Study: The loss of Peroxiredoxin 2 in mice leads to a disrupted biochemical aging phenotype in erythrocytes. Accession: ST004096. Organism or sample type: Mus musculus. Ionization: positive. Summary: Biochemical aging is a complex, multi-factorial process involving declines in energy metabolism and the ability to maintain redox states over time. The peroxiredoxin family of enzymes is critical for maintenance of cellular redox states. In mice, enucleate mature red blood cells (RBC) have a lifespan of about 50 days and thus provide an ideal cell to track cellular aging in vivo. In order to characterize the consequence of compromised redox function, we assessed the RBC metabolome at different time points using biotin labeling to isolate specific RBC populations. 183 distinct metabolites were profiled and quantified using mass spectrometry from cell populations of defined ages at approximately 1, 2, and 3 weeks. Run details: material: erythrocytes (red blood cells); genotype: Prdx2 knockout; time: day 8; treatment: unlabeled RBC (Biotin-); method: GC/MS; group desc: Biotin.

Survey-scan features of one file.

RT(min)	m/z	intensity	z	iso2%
11.62	55.1	3.0e5	-	-
11.62	71.1	2.7e5	-	-
11.62	104.1	2.4e5	-	-
11.62	105.1	2.4e5	-	-
11.62	89.5	2.0e5	-	-
11.62	119.0	1.8e5	-	-
11.62	78.1	1.8e5	-	-
11.62	117.1	1.6e5	-	-
11.62	65.1	1.5e5	-	-
11.62	69.2	1.5e5	-	-
11.62	79.2	1.2e5	-	-
11.62	131.2	8.7e4	-	-
11.62	106.0	8.6e4	-	-
11.62	118.2	8.5e4	-	-
11.62	67.1	8.3e4	-	-
11.62	120.0	6.9e4	-	-
11.62	133.2	2.7e5	-	-
11.62	299.2	1.6e5	-	-
11.62	217.1	1.5e5	1	14
11.62	77.1	1.1e5	-	-
11.62	69.0	1.1e5	-	-
11.62	315.2	8.7e4	1	-
11.62	53.3	6.3e4	-	-
11.67	206.1	6.9e4	-	-
11.68	96.1	7.8e4	-	-
11.70	281.2	9.9e4	-	-
11.70	93.3	6.3e4	-	-
11.71	191.0	1.2e5	-	-
11.71	205.6	6.6e4	-	-
11.72	221.4	7.9e4	-	-
11.72	208.2	1.4e5	-	-
11.72	103.2	7.0e4	-	-
11.73	211.1	6.1e4	-	-
11.73	95.8	7.0e4	-	-
11.75	206.4	1.4e5	-	-
11.78	72.2	8.2e4	-	-
11.82	132.8	8.4e4	-	-
11.82	327.2	6.2e4	-	-
11.82	97.3	6.6e4	-	-
11.82	327.5	1.7e5	1	-
11.83	206.5	1.8e5	-	-
11.83	77.3	7.9e4	-	-
11.88	96.1	9.5e4	-	-
11.88	283.3	6.6e4	-	-
11.88	72.5	9.0e4	-	-
11.89	205.4	7.6e4	-	-
11.89	76.5	7.0e4	-	-
11.91	146.5	7.8e4	-	-
11.91	206.5	1.3e5	-	-
11.91	148.2	8.1e4	-	-
11.92	315.2	3.0e5	1	9
11.92	387.3	2.2e5	-	-
11.92	209.1	1.7e5	-	-
11.92	225.2	1.6e5	-	-
11.92	369.1	1.5e5	1	-
11.92	253.1	1.5e5	1	19
11.92	72.2	1.3e5	-	-
11.92	227.1	1.2e5	-	-
11.92	314.2	1.2e5	-	-
11.92	221.1	1.1e5	-	-
11.92	388.2	1.1e5	-	-
11.92	341.3	1.0e5	1	20
11.92	133.2	1.0e5	-	-
11.92	210.1	8.6e4	-	-
11.92	217.2	7.8e4	-	-
11.92	135.0	7.6e4	-	-
11.92	285.1	7.4e4	-	-
11.92	269.2	7.3e4	-	-
11.92	224.6	7.2e4	-	-
11.92	243.0	6.5e4	-	-
11.92	611.2	6.2e4	-	-
11.93	191.1	1.6e5	1	-
11.93	133.0	1.1e5	-	-
11.93	193.2	6.9e4	-	-
11.93	77.0	1.3e5	-	-
11.93	96.2	6.5e4	-	-
11.95	257.3	7.6e4	-	-
11.95	56.1	2.8e5	-	-
11.95	57.1	1.4e5	-	-
11.95	55.1	1.2e5	-	-
11.95	71.1	8.3e4	-	-
11.95	129.0	6.7e4	-	-
11.96	95.8	7.0e4	-	-
11.96	72.4	7.2e4	-	-
12.00	221.1	1.7e5	1	18
12.00	355.0	1.1e5	-	-
12.00	281.9	6.2e4	-	-
12.01	146.4	1.2e5	-	-
12.01	206.3	1.2e5	-	-
12.01	343.1	1.1e5	-	-
12.01	341.3	1.1e5	-	-
12.01	369.2	1.0e5	1	-
12.01	204.3	9.6e4	-	-
12.01	217.3	7.4e4	-	-
12.01	299.1	2.8e5	1	23
12.01	227.1	2.7e5	1	-
12.01	281.2	1.8e5	-	-
12.01	74.1	1.8e5	-	-
12.01	191.1	1.7e5	1	-
12.01	315.3	1.5e5	-	-
12.01	342.3	1.3e5	-	-
12.01	243.1	1.3e5	-	-
12.01	300.2	1.1e5	-	-
12.01	255.2	7.0e4	-	-
12.01	218.3	6.3e4	-	-
12.01	317.2	6.3e4	-	-
12.01	318.2	6.3e4	-	-
12.01	148.1	1.4e5	-	-
12.01	211.1	1.2e5	-	-
12.01	71.1	6.9e4	-	-
12.02	149.1	7.2e4	-	-
12.04	67.3	7.1e4	-	-
12.04	95.1	1.1e5	-	-
12.04	79.1	1.0e5	-	-
12.04	119.2	8.7e4	-	-
12.04	220.4	8.5e4	-	-
12.04	337.5	8.0e4	-	-
12.05	146.2	7.2e4	-	-
12.06	83.1	1.3e5	-	-
12.06	97.0	1.0e5	-	-
12.06	82.2	9.1e4	-	-
12.06	144.8	9.1e4	-	-
12.06	202.3	7.2e4	-	-
12.06	80.7	6.6e4	-	-
12.06	96.0	2.2e5	-	-
12.06	54.1	1.5e5	-	-
12.06	81.0	1.5e5	-	-
12.06	116.2	1.4e5	-	-
12.06	67.2	1.4e5	-	-
12.06	133.1	1.3e5	-	-
12.06	56.2	1.2e5	-	-
12.06	84.1	1.2e5	-	-
12.06	68.1	1.1e5	-	-
12.06	131.1	1.0e5	-	-
12.06	57.1	1.0e5	-	-
12.06	98.1	9.5e4	-	-
12.06	66.3	8.9e4	-	-
12.06	130.1	8.7e4	-	-
12.06	92.8	7.5e4	-	-
12.06	222.3	7.2e4	-	-
12.07	69.2	1.9e5	-	-
12.07	132.1	1.0e5	-	-
12.07	145.3	9.9e4	-	-
12.07	83.3	8.2e4	-	-
12.07	94.2	7.8e4	-	-
12.09	128.7	1.0e5	-	-
12.10	93.2	7.1e4	-	-
12.11	191.1	9.2e4	-	-
12.11	221.2	7.3e4	-	-
12.12	206.4	1.1e5	-	-
12.14	281.2	1.7e5	-	-
12.15	339.3	1.3e5	-	-
12.15	71.5	1.3e5	-	-
12.15	146.2	1.0e5	-	-
12.15	143.8	9.2e4	-	-
12.15	59.1	7.6e4	-	-
12.15	313.2	7.0e4	-	-
12.15	314.3	6.4e4	-	-
12.15	131.1	2.9e5	-	-
12.15	69.1	2.0e5	-	-
12.15	133.1	1.7e5	-	-
12.15	130.1	1.7e5	-	-
12.15	57.2	1.6e5	-	-
12.15	116.1	1.5e5	-	-
12.15	128.2	1.2e5	-	-
12.15	201.2	1.2e5	-	-
12.15	340.2	1.2e5	-	-
12.15	297.3	1.0e5	-	-
12.15	71.0	1.0e5	-	-
12.15	97.1	1.0e5	-	-
12.15	83.2	9.9e4	-	-
12.15	67.1	9.8e4	-	-
12.15	56.0	8.7e4	-	-
12.15	98.1	7.1e4	-	-
12.15	81.1	6.8e4	-	-
12.15	99.2	6.5e4	-	-
12.15	96.1	6.4e4	-	-
12.15	143.1	6.2e4	-	-
12.15	66.2	6.2e4	-	-
12.16	148.1	8.9e4	-	-
12.16	95.0	8.7e4	-	-
12.16	93.0	8.3e4	-	-
12.16	281.4	7.0e4	-	-
12.16	54.5	6.7e4	-	-
12.17	217.2	8.7e4	-	-
12.17	190.4	7.7e4	-	-
12.18	206.0	8.7e4	-	-
12.19	201.2	2.6e5	1	18
12.19	143.4	2.5e5	-	-
12.19	115.2	2.1e5	-	-
12.19	142.1	2.0e5	-	-
12.19	157.1	2.0e5	-	-
12.19	100.1	1.7e5	-	-
12.19	59.1	1.7e5	-	-
12.19	173.3	1.7e5	-	-
12.19	130.2	1.4e5	-	-
12.19	214.2	1.1e5	-	-
12.19	126.2	6.4e4	-	-
12.19	170.1	2.5e5	-	-
12.19	117.1	2.1e5	-	-
12.19	86.1	1.8e5	-	-
12.19	175.1	1.7e5	-	-
12.19	155.1	1.7e5	-	-
12.19	171.2	1.5e5	-	-
12.19	129.1	1.4e5	-	-
12.19	154.2	1.2e5	-	-
12.19	131.1	1.1e5	-	-
12.19	200.3	8.7e4	-	-
12.19	215.2	6.8e4	-	-
12.19	102.1	6.6e4	-	-
12.19	158.0	6.2e4	-	-
12.20	155.5	1.0e5	-	-
12.20	299.3	7.0e4	-	-
12.20	193.1	8.5e4	-	-
12.22	281.1	1.4e5	-	-
12.24	206.5	1.2e5	-	-
12.24	221.2	7.2e4	-	-
12.24	145.2	6.6e4	-	-
12.25	217.2	7.5e4	-	-
12.26	148.2	6.9e4	-	-
12.27	209.1	1.3e5	-	-
12.28	96.1	8.3e4	-	-
12.32	191.1	1.1e5	-	-
12.32	221.3	8.6e4	-	-
12.35	95.7	6.7e4	-	-
12.36	204.0	8.7e4	-	-
12.36	206.3	1.1e5	-	-
12.36	280.7	9.3e4	-	-
12.36	77.2	7.5e4	-	-
12.39	209.0	7.5e4	-	-
12.39	72.2	6.7e4	-	-
12.41	117.0	1.3e5	-	-
12.41	96.0	9.5e4	-	-
12.41	79.3	9.2e4	-	-
12.41	298.8	7.7e4	-	-
12.41	89.2	7.1e4	-	-
12.41	70.1	6.8e4	-	-
12.41	90.1	2.8e5	-	-
12.41	105.1	2.6e5	-	-
12.41	104.1	2.3e5	-	-
12.41	71.1	2.3e5	-	-
12.41	69.1	2.2e5	-	-
12.41	78.1	2.0e5	-	-
12.41	119.1	1.7e5	-	-
12.41	134.1	1.5e5	-	-
12.41	65.1	1.4e5	-	-
12.41	77.0	1.3e5	-	-
12.41	56.2	1.2e5	-	-
12.41	132.5	1.0e5	-	-
12.41	118.2	1.0e5	-	-
12.41	85.1	9.3e4	-	-
12.41	132.1	8.2e4	-	-
12.41	300.9	7.9e4	-	-
12.41	103.1	7.0e4	-	-
12.41	81.1	6.9e4	-	-
12.41	51.0	6.5e4	-	-
12.41	83.2	6.1e4	-	-
12.41	106.1	9.4e4	-	-
12.42	206.5	7.3e4	-	-
12.42	281.1	1.4e5	-	-
12.47	281.2	2.7e5	1	21
12.47	221.2	1.1e5	-	-
12.47	149.0	6.5e4	-	-
12.47	223.2	6.4e4	-	-
12.48	148.1	8.7e4	-	-
12.48	206.1	8.4e4	-	-
12.48	95.9	7.0e4	-	-
12.49	191.9	6.5e4	-	-
12.50	133.1	9.2e4	-	-
12.50	217.3	6.2e4	-	-
12.50	267.0	6.2e4	-	-
12.51	204.1	2.3e5	-	-
12.51	217.0	1.3e5	1	-
12.51	72.2	1.3e5	-	-
12.51	206.4	1.3e5	-	-
12.51	205.1	1.1e5	-	-
12.51	191.1	8.3e4	-	-
12.51	146.4	9.7e4	-	-
12.51	103.0	9.0e4	-	-
12.52	96.0	8.3e4	-	-
12.56	209.3	8.5e4	-	-
12.57	206.5	1.0e5	-	-
12.57	69.1	1.3e5	-	-
12.57	57.1	1.0e5	-	-
12.57	204.3	8.1e4	-	-
12.57	56.0	8.1e4	-	-
12.57	97.0	6.3e4	-	-
12.58	299.2	1.0e5	-	-
12.58	84.1	7.0e4	-	-
12.58	72.2	1.0e5	-	-
12.58	92.5	8.6e4	-	-
12.58	129.0	1.3e5	-	-
12.58	68.2	6.2e4	-	-
12.59	80.2	2.7e5	-	-
12.59	79.1	2.6e5	-	-
12.59	55.2	2.4e5	-	-
12.59	93.2	2.4e5	-	-
12.59	119.1	1.2e5	-	-
12.59	94.1	1.2e5	-	-
12.59	107.0	9.8e4	-	-
12.59	149.2	9.5e4	-	-
12.59	131.1	8.5e4	-	-
12.59	106.1	7.8e4	-	-
12.59	120.0	7.5e4	-	-
12.59	92.1	7.5e4	-	-
12.59	134.3	6.7e4	-	-
12.59	150.4	6.4e4	-	-
12.59	67.1	2.4e5	-	-
12.59	91.1	2.1e5	-	-
12.59	117.2	1.9e5	1	-
12.59	74.1	1.5e5	-	-
12.59	133.1	1.5e5	-	-
12.59	105.2	1.5e5	-	-
12.59	95.0	1.1e5	-	-
12.59	121.1	1.1e5	-	-
12.59	132.0	1.0e5	-	-
12.59	81.1	1.0e5	-	-
12.59	66.0	8.5e4	-	-
12.59	78.0	8.0e4	-	-
12.59	177.2	7.8e4	-	-
12.60	146.8	2.3e5	-	-
12.60	132.3	9.4e4	-	-
12.60	156.2	6.3e4	-	-
12.60	269.1	6.2e4	-	-
12.61	146.3	7.5e4	-	-
12.61	285.3	7.1e4	-	-
12.62	191.1	8.9e4	-	-
12.62	257.3	7.3e4	-	-
12.62	258.0	2.7e5	-	-
12.62	96.1	8.3e4	-	-
12.65	55.1	9.0e4	-	-
12.65	56.1	3.0e5	-	-
12.65	57.1	1.0e5	-	-
12.65	285.3	9.1e4	-	-
12.65	83.1	8.3e4	-	-
12.65	71.1	6.6e4	-	-
12.65	69.2	6.3e4	-	-
12.65	205.3	8.8e4	-	-
12.66	81.1	6.2e4	-	-
12.66	76.9	6.1e4	-	-
12.67	145.9	6.5e4	-	-
12.68	133.1	1.0e5	-	-
12.68	190.7	9.9e4	-	-
12.68	221.1	8.2e4	-	-
12.68	148.1	6.6e4	-	-
12.69	341.1	7.0e4	-	-
12.70	72.3	1.3e5	-	-
12.70	131.1	6.6e4	-	-
12.71	318.2	7.4e4	1	-
12.71	94.9	8.0e4	-	-
12.71	145.0	6.7e4	-	-
12.72	299.3	7.1e4	-	-
12.72	193.0	6.9e4	-	-
12.73	71.3	6.5e4	-	-
12.73	59.0	7.6e4	-	-
12.73	217.2	6.1e4	-	-
12.74	76.1	7.0e4	-	-
12.75	91.1	6.2e4	-	-
12.76	131.4	8.0e4	-	-
12.77	282.2	8.8e4	-	-
12.77	205.9	7.3e4	-	-
12.79	190.7	7.4e4	-	-
12.79	149.1	6.7e4	-	-
12.79	76.4	6.4e4	-	-
12.80	96.1	6.5e4	-	-
12.80	95.1	7.2e4	-	-
12.82	280.7	7.4e4	-	-
12.84	221.1	8.5e4	-	-
12.85	209.1	1.1e5	-	-
12.85	204.2	9.7e4	-	-
12.85	245.2	2.4e5	-	-
12.85	74.1	1.4e5	-	-
12.85	191.0	1.0e5	-	-
12.85	246.2	8.2e4	1	-
12.85	205.3	6.8e4	-	-
12.86	72.3	1.2e5	-	-
12.86	149.1	8.0e4	-	-
12.86	90.9	6.2e4	-	-
12.87	75.3	1.6e5	-	-
12.87	174.3	8.5e4	-	-
12.87	355.2	9.5e4	1	-
12.88	221.2	1.5e5	1	-
12.88	283.1	8.8e4	-	-
12.88	267.3	7.0e4	-	-
12.89	282.2	7.9e4	-	-
12.90	206.2	9.0e4	-	-
12.90	156.2	8.0e4	-	-
12.91	221.2	9.0e4	-	-
12.91	193.1	7.9e4	-	-
12.91	205.0	7.1e4	-	-
12.91	133.0	1.1e5	-	-
12.91	117.2	6.3e4	-	-
12.92	209.0	7.8e4	-	-
12.93	91.0	8.7e4	-	-
12.94	146.2	8.7e4	-	-
12.95	93.1	8.4e4	-	-
12.95	311.4	7.9e4	-	-
12.96	191.2	1.0e5	-	-
12.96	148.1	9.3e4	-	-
12.96	192.5	7.4e4	-	-
